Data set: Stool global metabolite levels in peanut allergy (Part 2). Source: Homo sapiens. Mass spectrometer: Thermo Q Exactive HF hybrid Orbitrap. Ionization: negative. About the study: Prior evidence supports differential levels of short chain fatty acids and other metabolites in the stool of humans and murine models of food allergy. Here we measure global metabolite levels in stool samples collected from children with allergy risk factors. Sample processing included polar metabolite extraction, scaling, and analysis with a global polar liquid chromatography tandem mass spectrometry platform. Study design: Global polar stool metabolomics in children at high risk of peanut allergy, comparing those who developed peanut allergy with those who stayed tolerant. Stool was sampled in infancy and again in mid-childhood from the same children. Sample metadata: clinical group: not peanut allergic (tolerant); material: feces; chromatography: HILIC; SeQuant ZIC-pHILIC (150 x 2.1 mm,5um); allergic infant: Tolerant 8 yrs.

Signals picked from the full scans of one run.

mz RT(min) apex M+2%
332.1613 4.36 5.7e4 -
316.1266 4.36 5.4e4 -
212.0923 4.36 4.9e4 -
295.0820 4.36 4.7e4 -
466.2919 4.36 4.6e4 -
150.0013 4.38 5.9e4 -
183.0657 4.38 5.3e4 -
103.0640 4.40 1.3e5 -
265.1441 4.40 5.7e4 -
109.0287 4.40 5.0e4 -
223.0606 4.42 1.0e5 -
153.0316 4.42 9.2e4 -
216.1431 4.42 8.8e4 -
129.0605 4.42 5.0e4 -
179.0013 4.42 4.6e4 -
150.0306 4.45 1.9e5 -
128.0835 4.45 1.3e5 -
225.0764 4.45 7.3e4 -
148.9937 4.45 6.9e4 -
137.0235 4.45 6.5e4 -
101.0234 4.45 6.0e4 -
103.0648 4.45 5.5e4 -
132.0482 4.45 5.1e4 -
242.1072 4.47 1.1e5 -
127.0756 4.47 1.1e5 -
116.0708 4.47 7.5e4 -
122.0321 4.47 4.4e4 -
162.9022 4.49 9.5e4 -
170.0815 4.49 6.0e4 -
179.0708 4.51 1.8e5 -
143.1070 4.51 1.3e5 -
227.0557 4.51 1.3e5 -
193.0170 4.51 1.2e5 -
210.0768 4.51 1.1e5 -
189.0400 4.51 1.1e5 -
275.0923 4.51 1.0e5 -
208.1285 4.51 1.0e5 -
130.0866 4.51 9.4e4 -
236.0924 4.51 9.2e4 -
164.8996 4.51 7.0e4 -
